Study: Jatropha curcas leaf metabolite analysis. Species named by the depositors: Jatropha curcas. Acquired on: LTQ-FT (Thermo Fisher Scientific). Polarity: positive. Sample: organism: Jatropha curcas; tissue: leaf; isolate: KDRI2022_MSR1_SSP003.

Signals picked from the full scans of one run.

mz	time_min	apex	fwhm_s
395.240	42.54	9.1e3	8
811.905	42.54	8.4e3	15
353.269	42.54	8.3e3	6
383.734	42.54	8.0e3	6
255.830	42.54	7.8e3	6
384.249	42.54	7.1e3	9
677.344	42.54	7.0e3	8
515.321	42.54	6.6e3	9
394.749	42.54	6.4e3	9
1142.536	42.54	6.1e3	9
405.447	42.54	5.8e3	32
383.738	42.54	5.7e3	11
236.180	42.54	5.7e3	8
405.208	42.54	5.6e3	40
403.218	42.54	5.6e3	8
394.725	42.54	5.5e3	8
252.159	42.54	5.5e3	9
311.988	42.54	5.4e3	109
252.154	42.54	5.1e3	10
843.439	42.54	5.1e3	14
383.761	42.54	4.8e3	9
659.365	42.54	4.7e3	11
539.607	42.54	4.6e3	11
469.264	42.54	4.6e3	8
349.679	42.54	4.5e3	6
612.290	42.54	4.1e3	10
805.446	42.54	4.0e3	8
810.941	42.54	3.5e3	13
857.424	42.54	3.5e3	13
263.159	42.54	3.3e3	8
540.927	42.54	3.2e3	119
789.509	42.57	2.2e4	8
504.300	42.57	2.1e4	9
1101.697	42.57	2.1e4	47
995.557	42.57	1.9e4	6
311.996	42.57	1.4e4	13
577.260	42.57	9.5e3	13
1095.566	42.57	9.4e3	6
789.415	42.57	8.5e3	9
571.243	42.57	7.9e3	10
254.632	42.57	5.0e3	8
761.328	42.57	4.9e3	6
252.155	42.57	4.8e3	8
254.639	42.57	3.4e3	8
487.299	42.57	3.1e3	8
541.616	42.57	3.0e3	17
325.230	42.57	2.9e3	10
699.375	42.57	2.9e3	11
699.345	42.60	7.1e3	13
818.414	42.62	3.0e3	48
470.357	42.65	4.7e3	15
570.325	42.65	3.3e3	21
675.357	42.65	3.1e3	17
381.036	42.68	7.2e3	13
272.191	42.68	3.9e3	29
485.287	42.72	1.6e4	11
304.634	42.72	5.8e3	32
553.262	42.72	4.0e3	33
670.402	42.72	3.4e3	17
266.233	42.75	1.1e4	8
312.998	42.75	2.7e3	99
249.204	42.79	5.1e3	21
249.202	42.82	8.4e3	19
529.251	42.82	5.0e3	19
405.459	42.82	3.7e3	19
505.362	42.82	3.3e3	13
313.274	42.82	3.1e3	30
266.228	42.82	2.7e3	17
485.288	42.86	2.2e4	19
507.270	42.86	1.7e4	30
271.186	42.86	1.4e4	17
502.314	42.86	1.0e4	26
553.596	42.86	4.5e3	71
249.208	42.86	2.8e3	19
485.272	42.86	2.8e3	34
379.208	42.89	9.0e3	6
374.253	42.93	5.5e3	9
311.222	42.93	4.1e3	13
272.192	42.96	6.0e3	15
405.208	42.96	4.5e3	13
379.199	42.96	2.7e3	9
311.995	43.00	1.6e4	27
470.357	43.00	4.9e3	26
381.036	43.03	6.5e3	20
236.180	43.03	4.9e3	22
405.458	43.03	4.0e3	13
608.275	43.03	2.9e3	46
304.641	43.07	8.3e3	45
311.001	43.07	5.2e3	37
309.004	43.07	5.1e3	17
382.029	43.07	3.7e3	61
814.990	43.11	2.8e3	31
271.189	43.18	1.8e4	9
476.262	43.18	6.4e3	11
498.259	43.22	8.9e3	11
304.634	43.22	6.1e3	31
381.036	43.22	5.6e3	9
843.409	43.22	3.1e3	50
405.208	43.25	4.4e3	20
541.282	43.29	7.6e3	96
